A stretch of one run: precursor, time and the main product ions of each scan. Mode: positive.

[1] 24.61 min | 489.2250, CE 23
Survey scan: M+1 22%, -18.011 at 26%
61.061:9 138.906:9 146.899:9 202.089:16 303.846:9 314.044:9 489.225:100

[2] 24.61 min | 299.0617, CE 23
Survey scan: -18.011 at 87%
154.916:50 171.207:54 186.968:47 202.089:100 299.063:72

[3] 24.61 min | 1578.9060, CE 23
152.528:56 163.925:53 202.089:100 209.069:50 288.059:56 288.582:54 349.959:51 353.724:64 500.517:59 863.929:61 1354.896:67 1460.305:71 1469.787:60

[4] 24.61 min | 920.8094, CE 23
200.877:88 342.651:79 362.324:80 449.454:86 633.801:91 658.758:100 838.873:94

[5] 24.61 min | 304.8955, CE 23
82.048:81 131.023:98 190.116:92 195.084:100 222.144:85 273.785:83

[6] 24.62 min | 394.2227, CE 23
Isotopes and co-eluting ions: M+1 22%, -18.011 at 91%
51.065:97 131.991:94 180.869:100 220.961:98 253.787:84 292.113:98 297.271:79 369.848:83 386.213:99

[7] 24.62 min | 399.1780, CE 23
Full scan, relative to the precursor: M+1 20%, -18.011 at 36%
104.022:2 117.100:3 131.142:3 194.002:3 200.010:3 292.319:3 360.945:2 399.178:100

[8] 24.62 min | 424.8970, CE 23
80.916:55 121.086:50 133.919:49 202.089:100 238.909:52 247.901:53 303.707:56 368.310:54

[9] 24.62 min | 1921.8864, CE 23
169.132:71 190.263:74 271.301:88 273.980:76 316.336:75 365.491:73 933.510:78 1578.408:100 1605.727:93

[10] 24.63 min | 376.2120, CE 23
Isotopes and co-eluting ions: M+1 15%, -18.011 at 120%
61.174:100 81.470:97 119.107:100 120.241:79 132.521:85 238.297:93

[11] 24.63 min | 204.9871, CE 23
73.056:13 93.087:12 94.088:12 95.083:11 130.140:11 204.987:100

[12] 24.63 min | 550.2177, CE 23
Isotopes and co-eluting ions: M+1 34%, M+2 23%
113.909:80 129.991:100 151.080:74 173.128:83 220.236:80 343.031:94

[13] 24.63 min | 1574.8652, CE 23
165.926:78 191.260:72 202.090:93 209.895:79 214.577:77 257.835:82 291.784:74 383.442:76 417.861:100 438.840:80 491.977:73 505.527:76 567.446:74 703.409:77 924.956:74 1007.475:76 1505.741:83

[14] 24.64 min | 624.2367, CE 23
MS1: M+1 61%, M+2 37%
74.739:76 79.658:86 93.398:93 121.984:87 170.261:87 178.865:100 185.996:81 330.511:98

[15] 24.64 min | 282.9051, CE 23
168.177:48 202.066:100

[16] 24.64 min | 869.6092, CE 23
107.967:23 202.089:38 214.105:25 218.939:22 266.872:23 343.755:24 352.024:23 462.864:29 644.335:25 708.542:100 751.931:29

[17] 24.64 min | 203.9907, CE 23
163.997:10 192.039:11 202.066:23 203.991:100

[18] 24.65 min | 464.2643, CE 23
51.033:56 202.066:100 236.146:68 402.412:59

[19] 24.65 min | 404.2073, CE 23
85.919:98 211.813:89 347.411:100 400.011:98

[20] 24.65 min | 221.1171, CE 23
50.613:6 57.700:6 66.427:7 69.528:6 71.576:5 90.977:28 97.517:6 221.117:100

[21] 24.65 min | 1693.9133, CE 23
161.216:79 169.880:73 242.634:77 253.544:95 335.300:85 363.278:78 415.706:78 560.146:92 631.630:93 789.577:100 1285.433:100

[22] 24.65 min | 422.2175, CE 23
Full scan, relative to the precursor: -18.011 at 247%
58.998:100 126.879:94 140.865:92 377.191:91

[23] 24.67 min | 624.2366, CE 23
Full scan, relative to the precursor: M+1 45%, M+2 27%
101.872:57 116.934:47 188.235:51 202.089:100 310.798:55 329.238:51 357.775:59 399.002:55

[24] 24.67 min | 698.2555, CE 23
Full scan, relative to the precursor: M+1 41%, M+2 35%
215.235:43 221.084:61 221.105:42 237.178:37 239.095:81 295.103:93 369.121:100 517.028:36 537.250:39

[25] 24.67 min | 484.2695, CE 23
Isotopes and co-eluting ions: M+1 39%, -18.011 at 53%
55.906:87 63.998:100 138.902:81 186.008:93 280.696:85

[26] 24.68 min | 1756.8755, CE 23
153.436:57 154.427:57 202.089:100 223.022:53 294.497:52 297.591:55 412.396:56 521.254:55 793.884:54 1574.135:63

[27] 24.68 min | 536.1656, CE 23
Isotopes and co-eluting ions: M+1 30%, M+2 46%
281.051:40 284.184:27 299.062:100 406.781:28 415.035:58 503.108:29

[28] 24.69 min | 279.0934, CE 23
55.051:21 70.971:21 73.043:24 80.948:27 88.002:19 126.951:25 202.089:43 279.093:100

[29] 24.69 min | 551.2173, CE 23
101.051:100 129.019:97 229.932:98 372.022:91

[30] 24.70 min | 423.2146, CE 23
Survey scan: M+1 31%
185.144:9 199.981:10 201.017:10 305.262:8 356.823:9 400.819:10 423.214:100

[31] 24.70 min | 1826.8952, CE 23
552.746:100 699.807:96 1477.825:98

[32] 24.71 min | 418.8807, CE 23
81.938:75 133.999:81 240.128:100 260.220:66 282.906:89

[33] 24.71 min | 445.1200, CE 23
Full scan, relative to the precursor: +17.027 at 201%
73.047:45 110.916:42 259.814:49 359.029:100 391.855:47

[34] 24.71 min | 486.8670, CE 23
80.937:82 101.122:74 190.046:84 191.082:87 251.225:100

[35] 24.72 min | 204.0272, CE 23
88.978:13 149.118:14 202.066:28 204.027:100

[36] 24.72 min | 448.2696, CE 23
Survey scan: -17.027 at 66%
202.066:100 253.978:53 267.882:47 277.221:46

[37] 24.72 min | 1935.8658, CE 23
183.384:92 258.857:82 415.436:73 527.152:100 685.600:86 759.056:83

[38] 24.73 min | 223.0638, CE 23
49.828:21 54.384:23 57.357:23 62.476:20 77.652:22 107.384:23 127.205:21 179.915:21 200.721:25 223.064:100

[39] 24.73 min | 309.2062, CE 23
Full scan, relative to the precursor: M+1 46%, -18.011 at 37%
101.133:100 110.567:94 174.816:93 227.252:97

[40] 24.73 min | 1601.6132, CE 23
372.396:85 475.874:83 682.334:73 1007.097:100 1187.107:85 1266.724:84

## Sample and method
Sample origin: Homo sapiens
Acquired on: Thermo Orbitrap Exploris 240
Sample: treatment: HCMV infection (TB40/E-GFP); strain: HFF-hTERT fibroblasts; material: cultured fibroblast cells; time: 72 hours post infection; sample source: Primary human fibroblast cells (HFF); chromatography: Reversed phase; Phenomenex Kinetex C18 (100 x 2.1mm,2.6um)
Project: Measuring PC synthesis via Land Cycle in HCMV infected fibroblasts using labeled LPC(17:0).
